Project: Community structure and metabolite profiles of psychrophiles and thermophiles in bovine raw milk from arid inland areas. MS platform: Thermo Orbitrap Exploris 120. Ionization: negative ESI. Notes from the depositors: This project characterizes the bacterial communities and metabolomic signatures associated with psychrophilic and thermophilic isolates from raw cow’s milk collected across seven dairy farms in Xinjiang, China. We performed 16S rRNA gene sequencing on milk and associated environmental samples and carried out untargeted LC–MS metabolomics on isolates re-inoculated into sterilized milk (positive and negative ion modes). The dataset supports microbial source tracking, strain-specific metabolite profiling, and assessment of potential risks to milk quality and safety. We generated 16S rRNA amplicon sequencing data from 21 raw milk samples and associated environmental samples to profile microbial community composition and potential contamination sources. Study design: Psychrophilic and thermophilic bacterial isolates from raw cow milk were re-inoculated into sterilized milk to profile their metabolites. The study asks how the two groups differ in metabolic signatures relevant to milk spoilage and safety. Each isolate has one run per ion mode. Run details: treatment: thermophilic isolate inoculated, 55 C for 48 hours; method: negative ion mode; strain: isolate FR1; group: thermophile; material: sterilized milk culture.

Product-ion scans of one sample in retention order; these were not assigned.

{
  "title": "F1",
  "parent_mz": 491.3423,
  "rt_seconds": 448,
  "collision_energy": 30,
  "mass_to_charge": [433.265, 434.267],
  "RelativeIntensity": [100, 13]
}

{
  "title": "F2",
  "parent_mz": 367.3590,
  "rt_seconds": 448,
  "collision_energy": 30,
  "mass_to_charge": [367.359, 367.195],
  "RelativeIntensity": [100, 1]
}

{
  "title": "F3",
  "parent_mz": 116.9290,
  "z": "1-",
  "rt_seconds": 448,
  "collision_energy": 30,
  "mass_to_charge": [116.929, 99.926],
  "RelativeIntensity": [100, 2]
}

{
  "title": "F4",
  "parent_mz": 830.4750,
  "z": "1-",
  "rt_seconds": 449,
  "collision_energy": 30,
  "mass_to_charge": [116.929, 281.250, 117.929, 771.641, 283.265, 279.234, 255.234, 99.926, 253.218, 168.043, 114.934, 254.220, 282.253, 772.626],
  "RelativeIntensity": [100, 37, 18, 16, 12, 9, 6, 5, 5, 4, 4, 3, 3, 2]
}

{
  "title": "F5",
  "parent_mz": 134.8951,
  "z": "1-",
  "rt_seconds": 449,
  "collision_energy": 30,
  "mass_to_charge": [134.895, 134.868, 134.917, 134.922, 134.939],
  "RelativeIntensity": [100, 4, 1, 1, 1]
}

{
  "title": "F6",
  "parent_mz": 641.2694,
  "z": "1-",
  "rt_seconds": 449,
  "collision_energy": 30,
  "mass_to_charge": [116.929, 463.275, 505.322, 117.929, 471.215, 99.926, 506.325, 425.201, 508.325],
  "RelativeIntensity": [100, 18, 17, 4, 3, 3, 3, 3, 2]
}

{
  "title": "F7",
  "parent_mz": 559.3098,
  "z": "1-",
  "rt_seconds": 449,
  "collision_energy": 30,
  "mass_to_charge": [559.310, 391.237, 227.202],
  "RelativeIntensity": [100, 60, 34]
}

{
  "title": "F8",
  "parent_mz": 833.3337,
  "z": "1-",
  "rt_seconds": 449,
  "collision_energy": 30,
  "mass_to_charge": [281.250, 116.929, 283.265, 282.253, 117.929, 772.641, 255.233, 168.044, 284.268, 508.342, 99.926, 309.280, 118.927, 773.625, 241.012, 224.071, 114.935, 279.233],
  "RelativeIntensity": [100, 92, 37, 19, 11, 8, 6, 6, 6, 4, 3, 3, 3, 3, 3, 2, 2, 2]
}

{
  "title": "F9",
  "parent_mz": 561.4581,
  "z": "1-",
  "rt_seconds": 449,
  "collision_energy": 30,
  "mass_to_charge": [561.456, 383.122, 409.205, 425.199, 273.077, 397.202, 391.234, 384.123, 96.961, 517.331, 426.201],
  "RelativeIntensity": [100, 13, 9, 6, 3, 2, 2, 2, 2, 1, 1]
}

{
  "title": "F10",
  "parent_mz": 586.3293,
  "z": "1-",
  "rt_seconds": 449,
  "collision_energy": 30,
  "mass_to_charge": [253.218, 61.989, 254.222, 159.085, 541.258, 255.233, 253.252],
  "RelativeIntensity": [100, 69, 17, 11, 8, 5, 4]
}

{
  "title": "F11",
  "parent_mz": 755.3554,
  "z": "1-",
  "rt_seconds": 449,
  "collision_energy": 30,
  "mass_to_charge": [116.929, 339.328, 340.331, 279.234, 152.996, 423.421, 584.302, 585.300, 277.220, 278.223, 586.298, 99.926, 280.238, 341.334, 339.376, 114.934, 493.333, 255.234, 117.929, 475.316, 476.333, 100.935, 587.300, 96.970, 153.999, 139.820, 110.986, 540.900],
  "RelativeIntensity": [100, 63, 41, 37, 37, 20, 19, 15, 14, 9, 8, 7, 5, 5, 5, 4, 4, 4, 4, 4, 3, 3, 3, 3, 3, 3, 3, 2]
}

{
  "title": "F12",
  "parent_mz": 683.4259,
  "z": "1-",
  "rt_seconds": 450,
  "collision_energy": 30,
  "mass_to_charge": [505.322, 506.324, 116.929],
  "RelativeIntensity": [100, 15, 3]
}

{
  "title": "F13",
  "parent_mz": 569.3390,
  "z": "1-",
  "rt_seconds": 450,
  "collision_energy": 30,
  "mass_to_charge": [392.238, 393.235, 391.236, 394.235, 525.333, 524.337, 507.324, 271.229, 506.327, 314.270, 255.236],
  "RelativeIntensity": [100, 78, 64, 7, 6, 5, 4, 3, 3, 3, 2]
}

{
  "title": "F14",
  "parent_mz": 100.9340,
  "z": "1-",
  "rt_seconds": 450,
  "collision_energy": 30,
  "mass_to_charge": [100.934, 73.030],
  "RelativeIntensity": [100, 1]
}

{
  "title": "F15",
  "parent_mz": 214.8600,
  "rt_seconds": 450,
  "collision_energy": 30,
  "mass_to_charge": [197.857, 214.860, 116.929, 114.935, 134.008, 198.859, 197.881, 66.908],
  "RelativeIntensity": [100, 96, 22, 20, 7, 5, 5, 3]
}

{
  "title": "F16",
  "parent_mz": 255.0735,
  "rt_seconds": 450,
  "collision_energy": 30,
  "mass_to_charge": [85.817, 130.386],
  "RelativeIntensity": [100, 92]
}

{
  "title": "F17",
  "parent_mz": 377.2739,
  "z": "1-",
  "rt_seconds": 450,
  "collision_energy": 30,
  "mass_to_charge": [369.659, 308.267, 52.051, 89.982],
  "RelativeIntensity": [100, 89, 80, 80]
}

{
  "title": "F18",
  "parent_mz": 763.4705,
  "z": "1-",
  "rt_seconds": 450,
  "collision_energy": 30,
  "mass_to_charge": [153.088, 182.240],
  "RelativeIntensity": [100, 87]
}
